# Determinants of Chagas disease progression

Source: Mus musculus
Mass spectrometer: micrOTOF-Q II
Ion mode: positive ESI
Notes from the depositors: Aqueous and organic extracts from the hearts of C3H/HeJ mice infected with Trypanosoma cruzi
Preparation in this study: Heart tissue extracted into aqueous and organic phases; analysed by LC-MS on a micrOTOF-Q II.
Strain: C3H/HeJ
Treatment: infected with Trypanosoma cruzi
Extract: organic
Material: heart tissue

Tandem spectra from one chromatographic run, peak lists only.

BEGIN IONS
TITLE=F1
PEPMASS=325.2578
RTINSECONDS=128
93.0855 10
95.1008 11
107.1004 13
119.1010 12
121.1143 18
131.0987 13
133.1136 20
145.1166 12
147.1277 14
171.1298 12
213.1722 16
227.1875 21
237.1765 14
245.2011 18
255.1806 36
263.2101 12
272.2101 14
273.1949 60
274.1953 13
290.2203 25
291.2040 100
292.2065 14
END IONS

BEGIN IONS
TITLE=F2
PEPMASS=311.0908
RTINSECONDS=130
92.0638 14
105.0871 5
108.0602 31
123.1300 31
156.0253 9
156.0902 35
157.0916 7
170.1312 25
173.0560 5
190.1752 7
208.1804 22
209.1823 6
218.0350 13
218.1656 9
230.0845 7
236.1742 100
237.1779 29
238.1757 5
245.1148 14
294.2550 5
309.2597 54
311.0918 16
END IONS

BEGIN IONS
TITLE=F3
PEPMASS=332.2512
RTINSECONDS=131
85.0427 5
97.0816 2
107.0976 6
111.1268 5
135.1280 8
136.0739 3
137.0575 3
181.1122 3
204.1306 3
255.1689 11
256.1797 3
269.2031 3
272.1711 4
273.1833 15
274.1560 3
330.2111 3
332.2500 100
END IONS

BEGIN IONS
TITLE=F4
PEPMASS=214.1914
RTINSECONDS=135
91.0733 5
93.0842 18
95.1006 100
96.1034 14
105.0832 4
107.1026 15
109.1143 38
119.0984 10
123.0976 8
137.1115 4
END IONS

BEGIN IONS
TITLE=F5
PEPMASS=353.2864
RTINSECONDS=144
93.0818 23
103.0325 11
105.0846 11
107.1007 12
111.0969 13
117.0807 14
119.0984 21
121.1174 20
147.0972 11
149.1521 10
175.1586 14
273.2290 32
283.2180 14
290.2615 15
291.2406 13
300.2366 16
301.2260 100
302.2353 10
318.2506 41
319.2389 14
350.2413 22
351.2234 10
END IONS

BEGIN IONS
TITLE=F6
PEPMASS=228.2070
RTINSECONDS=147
91.0667 16
93.0858 14
95.1003 100
96.1049 18
97.1162 21
99.0958 5
105.0900 12
107.0978 11
108.1009 7
109.1140 42
119.0953 8
123.1316 18
133.1190 5
135.1280 7
149.1443 10
173.1376 7
END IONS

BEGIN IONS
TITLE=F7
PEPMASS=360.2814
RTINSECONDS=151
85.0440 9
97.1197 3
107.0960 4
144.1143 7
145.0573 2
145.1155 4
155.0998 2
283.1992 14
301.2128 4
360.2804 100
END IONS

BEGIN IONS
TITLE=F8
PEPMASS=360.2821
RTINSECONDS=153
85.0427 7
92.0768 4
103.0546 3
144.1180 5
145.0548 3
154.1442 4
283.1960 12
284.1930 4
285.2169 3
290.2231 4
301.1921 3
360.2800 100
END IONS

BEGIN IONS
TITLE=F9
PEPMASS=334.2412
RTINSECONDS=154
91.0674 3
119.1032 6
123.0863 4
144.0739 5
157.0622 5
262.1913 4
275.1627 4
314.2258 4
316.2663 7
332.2236 17
334.2384 100
END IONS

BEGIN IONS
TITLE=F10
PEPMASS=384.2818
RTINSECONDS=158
85.0522 7
93.0846 10
95.0997 8
110.0446 7
119.0962 10
121.1130 10
128.1158 9
144.1147 9
147.1273 10
152.1318 6
159.1300 10
172.1767 9
205.1385 7
253.1650 7
302.2625 9
311.2404 13
329.2621 13
330.2557 13
346.2875 10
347.2632 16
348.2689 12
384.2796 100
END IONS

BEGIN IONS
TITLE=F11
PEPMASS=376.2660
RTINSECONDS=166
125.0852 1
126.0697 1
191.1292 1
208.1553 3
209.1404 11
210.1370 1
218.1398 5
219.1290 1
274.2008 1
275.1849 7
276.1885 1
292.2116 18
293.1985 12
294.1997 2
302.1957 22
303.1970 4
358.2561 3
376.2686 100
END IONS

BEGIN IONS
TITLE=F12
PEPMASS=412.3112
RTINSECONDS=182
93.0840 9
95.1008 4
103.0520 6
121.1150 10
223.1031 5
227.1517 5
242.1194 5
275.2004 5
307.1914 4
326.1697 14
327.1616 8
328.1700 7
336.1471 7
339.2038 5
343.1941 4
357.2805 10
362.2730 6
410.2234 25
412.3140 100
END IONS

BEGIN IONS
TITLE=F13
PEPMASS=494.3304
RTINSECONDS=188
86.1098 4
104.1206 38
105.1233 4
125.0137 17
184.0849 100
185.0866 9
258.1210 7
311.2660 12
312.2737 4
476.3175 16
477.3149 7
494.3281 49
END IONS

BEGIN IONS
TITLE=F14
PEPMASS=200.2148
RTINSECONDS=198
88.0891 8
91.0714 1
95.0995 4
97.1128 3
100.0887 2
102.1062 25
103.1089 1
114.1064 1
116.1214 9
130.1372 5
144.1479 2
145.1523 1
156.1852 2
200.2117 100
END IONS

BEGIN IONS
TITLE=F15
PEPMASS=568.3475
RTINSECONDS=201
104.1220 11
125.0137 13
184.0856 100
185.0875 4
550.3314 5
568.3446 9
END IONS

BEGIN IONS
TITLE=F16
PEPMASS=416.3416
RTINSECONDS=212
85.0436 8
121.1150 3
123.1295 3
125.1067 2
129.0951 2
144.1162 3
204.1312 2
219.2424 2
292.2094 3
339.2616 8
340.2485 2
357.2693 4
414.3256 11
416.3412 100
END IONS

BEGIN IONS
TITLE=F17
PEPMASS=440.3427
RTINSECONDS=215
85.0449 2
91.0673 1
95.1001 2
133.1161 2
144.1166 6
225.1251 2
237.2364 2
261.2264 1
363.2801 2
438.3256 3
440.3421 100
END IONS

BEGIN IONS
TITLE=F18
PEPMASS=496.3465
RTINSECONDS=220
104.1219 31
125.0134 15
166.0726 3
184.0852 100
185.0883 5
258.1200 6
313.2812 14
478.3343 18
479.3370 4
496.3431 50
END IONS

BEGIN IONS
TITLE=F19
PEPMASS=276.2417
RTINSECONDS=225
91.0692 30
97.0840 5
105.0851 100
106.0899 10
117.0845 15
119.0999 20
129.0795 9
131.0980 25
133.1151 91
134.1161 14
143.0979 15
145.1140 6
147.1281 31
148.1296 5
161.1430 9
171.1279 5
173.1445 11
185.1420 14
199.1591 16
241.2050 19
242.2069 5
259.2137 9
END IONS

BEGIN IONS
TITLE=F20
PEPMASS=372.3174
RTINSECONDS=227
85.0427 9
109.1172 7
144.1128 12
229.2248 6
230.2296 7
313.0650 3
313.2444 27
314.2504 6
372.3171 100
END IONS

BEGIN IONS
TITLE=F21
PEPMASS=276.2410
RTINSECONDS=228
91.0670 20
98.1088 13
105.0866 68
106.0869 12
107.1043 9
109.1172 10
117.0848 13
119.1001 100
129.0844 19
131.0982 12
133.1126 28
135.1332 6
143.1018 12
147.1264 11
159.1252 9
161.1420 9
162.1617 6
173.1477 11
175.1538 11
199.1572 20
241.2082 18
259.2111 31
END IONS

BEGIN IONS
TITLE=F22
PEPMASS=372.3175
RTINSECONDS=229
95.0998 8
144.1114 11
313.2468 28
314.2470 12
370.3096 5
372.3171 100
END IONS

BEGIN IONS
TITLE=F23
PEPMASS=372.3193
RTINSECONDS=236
85.0449 10
144.1108 7
181.0916 7
211.2177 7
313.2461 44
314.2507 9
372.3172 100
END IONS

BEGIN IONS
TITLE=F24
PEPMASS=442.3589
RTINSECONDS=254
85.0452 4
91.0708 1
95.1033 2
114.1134 1
121.1150 3
144.1134 5
145.0609 1
157.0623 1
162.1303 2
184.0779 2
204.1355 3
245.2415 2
264.2425 1
367.2940 1
383.2765 1
385.3059 1
440.3394 1
442.3577 100
END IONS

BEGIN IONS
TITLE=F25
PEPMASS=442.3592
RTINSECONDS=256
85.0455 4
103.0661 1
105.0937 3
117.0964 2
119.0963 2
135.1355 2
144.1149 5
145.0651 3
184.0881 2
204.1337 2
241.1634 2
263.2585 2
267.2992 1
297.2129 1
341.3135 4
366.2921 2
367.2940 4
385.3018 1
440.3428 3
442.3569 100
END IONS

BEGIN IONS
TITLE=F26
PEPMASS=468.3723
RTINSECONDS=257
86.0507 2
95.0980 2
97.1129 2
109.1106 2
144.1173 5
145.0625 2
184.0890 3
204.1355 2
210.1302 1
228.2398 3
240.2444 1
273.2660 2
307.2693 1
335.2213 1
409.2826 1
465.3141 2
466.3500 3
468.3742 100
END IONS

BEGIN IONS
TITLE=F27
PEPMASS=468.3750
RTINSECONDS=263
85.0427 3
91.0669 3
121.1185 2
144.1149 8
184.0804 2
251.1441 2
265.2500 3
271.2501 3
307.2790 2
327.2815 3
391.2834 2
465.3461 3
466.3655 2
468.3721 100
END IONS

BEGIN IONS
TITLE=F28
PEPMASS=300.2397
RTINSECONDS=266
91.0680 4
95.1057 7
158.2038 4
186.2367 14
252.2781 5
264.2806 6
282.2874 8
283.2825 12
298.3547 100
END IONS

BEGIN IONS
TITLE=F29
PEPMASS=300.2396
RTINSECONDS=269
109.1106 5
158.2010 9
186.2343 5
252.2762 9
253.2665 5
256.2720 5
264.2827 6
282.2840 11
283.2978 4
298.3546 100
END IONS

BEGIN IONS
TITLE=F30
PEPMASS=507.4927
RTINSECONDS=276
95.1010 5
97.1137 10
100.0889 6
107.0960 6
114.1080 10
121.1162 10
123.1295 3
125.0131 3
128.1220 5
135.1316 5
149.1439 6
219.2206 31
220.2247 9
237.2295 32
238.2373 4
254.2575 100
255.2596 21
256.2651 4
367.3267 7
END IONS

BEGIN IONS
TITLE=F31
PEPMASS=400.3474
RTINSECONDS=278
85.0453 4
129.0898 2
144.1129 11
237.2364 3
239.2514 2
244.9464 2
255.2408 3
283.2798 2
325.7523 2
339.2543 6
341.2819 13
342.2831 8
343.2870 4
398.3318 8
398.8392 2
400.3465 100
END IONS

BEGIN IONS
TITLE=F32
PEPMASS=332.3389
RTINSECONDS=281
91.0677 20
92.0739 4
119.0988 42
120.1023 8
209.0186 6
240.2779 77
241.2779 14
273.1543 5
330.3355 5
332.3360 100
END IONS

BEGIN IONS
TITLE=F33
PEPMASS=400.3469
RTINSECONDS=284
85.0438 3
119.0963 3
129.0301 6
129.0930 4
131.1084 3
135.1355 3
139.0112 2
144.1159 11
162.1272 4
199.1560 5
215.1778 4
239.2462 3
267.2179 2
283.2604 4
293.2347 4
311.2479 3
339.2548 4
341.2786 26
342.2770 11
398.2320 4
398.3333 11
400.3493 100
END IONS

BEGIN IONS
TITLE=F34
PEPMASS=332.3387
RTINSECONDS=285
91.0687 31
92.0768 3
119.0998 8
212.2548 6
240.2764 85
241.2845 13
332.3386 100
END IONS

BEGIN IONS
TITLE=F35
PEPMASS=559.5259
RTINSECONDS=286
95.1008 24
97.1162 11
100.0907 8
107.1003 9
109.1149 22
111.1011 6
114.1068 9
119.0999 7
121.1163 15
123.1285 15
133.1143 13
135.1303 8
137.1390 7
147.1301 11
149.1452 6
161.1448 7
245.2362 54
246.2390 11
263.2464 100
264.2489 21
280.2721 36
281.2756 8
END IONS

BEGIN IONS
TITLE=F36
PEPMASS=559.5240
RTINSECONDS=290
93.0848 7
95.1010 24
97.1144 11
100.0909 9
107.1001 9
109.1161 31
114.1068 10
119.1002 7
121.1161 13
123.1304 16
133.1143 13
135.1304 8
147.1297 10
149.1451 7
161.1448 7
175.1603 6
245.2363 44
246.2384 10
263.2467 100
264.2492 21
280.2725 35
281.2754 6
END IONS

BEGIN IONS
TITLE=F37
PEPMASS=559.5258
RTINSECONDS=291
93.0850 5
95.1013 21
97.1141 9
100.0902 7
107.1002 8
109.1159 27
114.1061 8
119.0999 6
121.1157 13
123.1299 12
133.1142 13
135.1305 8
147.1299 9
149.1450 6
161.1446 7
163.1603 6
245.2367 51
246.2387 9
263.2468 100
264.2490 21
280.2723 31
281.2761 6
END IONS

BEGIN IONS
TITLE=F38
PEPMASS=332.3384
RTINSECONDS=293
91.0698 48
240.2774 87
241.2822 10
242.2804 3
332.3380 100
END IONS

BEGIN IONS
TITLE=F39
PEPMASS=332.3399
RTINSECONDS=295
91.0689 33
179.1582 4
212.2436 4
240.2761 83
241.2828 16
332.3390 100
END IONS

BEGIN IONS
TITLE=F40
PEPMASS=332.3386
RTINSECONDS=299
91.0683 37
92.0736 8
119.1010 6
240.2763 73
241.2835 16
332.3371 100
END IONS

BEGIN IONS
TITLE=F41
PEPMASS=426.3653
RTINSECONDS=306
85.0432 4
144.1135 12
145.1163 3
176.1168 3
184.0848 8
241.1561 2
265.2698 2
266.2589 2
269.1823 4
283.2003 5
283.2674 5
311.2325 6
367.2873 11
368.2957 5
369.1872 2
369.3128 4
424.3416 5
426.3606 100
END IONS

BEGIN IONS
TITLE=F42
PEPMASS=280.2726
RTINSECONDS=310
91.0689 7
95.1002 19
96.1014 6
98.0831 4
105.0868 9
107.1031 8
109.1167 31
111.0951 8
114.1438 4
119.0985 5
121.1150 11
125.1107 8
137.1435 9
149.1560 6
161.1437 5
193.1665 4
238.2586 9
245.2349 15
261.2383 8
263.2426 32
280.2700 100
END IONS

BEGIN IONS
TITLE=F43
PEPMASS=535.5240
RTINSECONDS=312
245.2358 4
256.2721 100
257.2744 17
263.2477 6
278.2527 26
279.2570 4
280.2710 15
END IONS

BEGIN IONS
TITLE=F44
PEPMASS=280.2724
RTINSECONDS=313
91.0687 9
93.0905 4
95.0994 24
105.0837 7
107.0998 7
109.1159 17
112.1175 6
119.0942 6
123.1219 4
125.1063 5
133.1147 7
156.1902 4
221.2054 4
245.2311 7
263.2428 11
280.2717 100
END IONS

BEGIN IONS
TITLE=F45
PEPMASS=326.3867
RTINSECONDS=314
184.2195 1
185.2181 1
186.2337 15
187.2308 2
282.2856 1
310.3220 1
324.3593 1
326.3861 100
END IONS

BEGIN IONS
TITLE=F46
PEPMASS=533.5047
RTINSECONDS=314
256.2719 100
257.2751 9
263.2451 7
278.2526 14
279.2586 4
280.2720 23
END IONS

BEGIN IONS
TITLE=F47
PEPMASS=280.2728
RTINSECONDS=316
91.0705 7
95.1022 14
107.0984 2
109.1137 15
111.1219 5
114.1067 4
119.0984 3
121.1153 4
123.0940 3
133.1129 12
135.1295 3
142.1372 3
147.1315 5
156.1483 3
240.2442 2
245.2435 4
261.2333 2
263.2450 11
280.2736 100
END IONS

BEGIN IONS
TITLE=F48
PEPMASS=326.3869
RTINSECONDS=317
184.2161 3
186.2330 15
187.2350 2
326.3851 100
END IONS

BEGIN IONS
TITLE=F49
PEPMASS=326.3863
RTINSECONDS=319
184.2199 1
186.2340 14
187.2356 1
326.3857 100
END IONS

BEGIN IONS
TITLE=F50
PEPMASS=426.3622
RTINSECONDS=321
111.1348 6
144.1158 18
184.0841 10
265.2634 15
267.2927 9
283.2747 22
285.2770 5
367.2905 69
368.3005 9
369.3059 21
406.4111 9
423.4373 5
424.3529 6
426.3642 100
END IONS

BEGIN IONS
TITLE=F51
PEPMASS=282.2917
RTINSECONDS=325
91.0687 19
93.0840 50
95.1004 62
97.1106 69
100.0902 61
105.0864 9
107.1003 53
109.1156 44
111.0960 38
114.1079 35
121.1159 59
125.1114 26
128.1207 14
135.1313 24
223.2148 11
240.2768 81
241.2820 12
247.2507 55
264.2755 21
265.2614 53
266.2666 10
282.2885 100
END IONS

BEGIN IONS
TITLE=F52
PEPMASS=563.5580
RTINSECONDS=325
95.1007 4
97.1141 6
100.0909 6
107.1002 4
109.1162 5
114.1070 7
121.1160 8
125.1133 3
128.1211 4
135.1308 7
149.1456 6
163.1600 3
240.2720 3
247.2529 32
248.2542 6
265.2626 37
266.2647 7
282.2902 100
283.2918 26
END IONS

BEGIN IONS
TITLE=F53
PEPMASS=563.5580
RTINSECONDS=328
95.1005 4
97.1148 6
100.0906 5
109.1157 4
114.1067 6
121.1158 7
128.1208 3
135.1305 6
149.1456 5
240.2724 3
247.2521 24
248.2542 6
265.2622 31
266.2646 5
282.2894 100
283.2909 21
END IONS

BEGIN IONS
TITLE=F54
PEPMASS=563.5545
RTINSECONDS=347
95.0989 6
97.1159 9
100.0908 7
109.1170 3
111.1276 4
121.1144 5
123.1316 3
128.1194 4
135.1307 6
149.1432 5
163.1613 4
226.2266 5
247.2509 19
248.2529 4
265.2608 20
266.2626 4
282.2870 100
283.2902 16
425.3274 3
END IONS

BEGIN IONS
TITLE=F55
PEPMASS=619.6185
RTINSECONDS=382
95.0989 5
97.1137 9
100.0892 5
107.1003 4
109.1142 4
111.1035 5
114.1051 9
121.1140 6
128.1195 3
135.1309 5
149.1457 4
254.2547 4
275.2829 33
276.2861 8
293.2919 35
294.2958 8
310.3170 100
311.3215 23
END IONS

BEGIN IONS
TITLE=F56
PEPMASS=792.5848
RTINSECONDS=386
125.0135 12
184.0855 100
185.0863 7
341.3123 3
651.5397 12
652.5408 6
653.5500 12
654.5547 3
END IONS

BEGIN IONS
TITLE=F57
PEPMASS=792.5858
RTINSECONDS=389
125.0130 12
184.0851 100
185.0875 7
651.5363 11
652.5391 7
653.5494 10
END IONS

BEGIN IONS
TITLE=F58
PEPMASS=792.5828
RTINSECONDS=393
125.0136 13
184.0853 100
185.0871 9
341.3123 3
649.5212 3
651.5392 14
652.5388 9
653.5522 12
654.5579 4
END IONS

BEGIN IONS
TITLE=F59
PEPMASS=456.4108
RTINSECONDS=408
184.0939 4
397.3421 16
398.3627 5
454.4247 5
456.4078 100
END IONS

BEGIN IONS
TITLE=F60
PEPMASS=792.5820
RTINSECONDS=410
125.0134 14
184.0847 100
185.0866 8
341.3125 4
649.5237 5
650.5280 3
651.5381 20
652.5408 9
653.5507 16
654.5561 5
END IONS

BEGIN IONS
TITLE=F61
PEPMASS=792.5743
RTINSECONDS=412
91.0689 4
104.1211 3
125.0131 16
184.0851 100
185.0863 8
186.0922 3
341.3116 6
649.5233 6
650.5278 4
651.5382 23
652.5375 11
653.5505 18
654.5538 5
END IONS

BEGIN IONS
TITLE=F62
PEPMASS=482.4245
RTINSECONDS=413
341.3138 8
353.2737 5
423.3479 8
424.3321 5
482.4215 100
END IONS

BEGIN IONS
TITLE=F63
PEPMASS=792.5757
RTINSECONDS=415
91.0693 3
125.0132 15
184.0849 100
185.0883 8
310.3167 3
341.3120 6
354.2833 3
649.5232 7
650.5252 3
651.5356 30
652.5389 11
653.5497 19
654.5547 5
END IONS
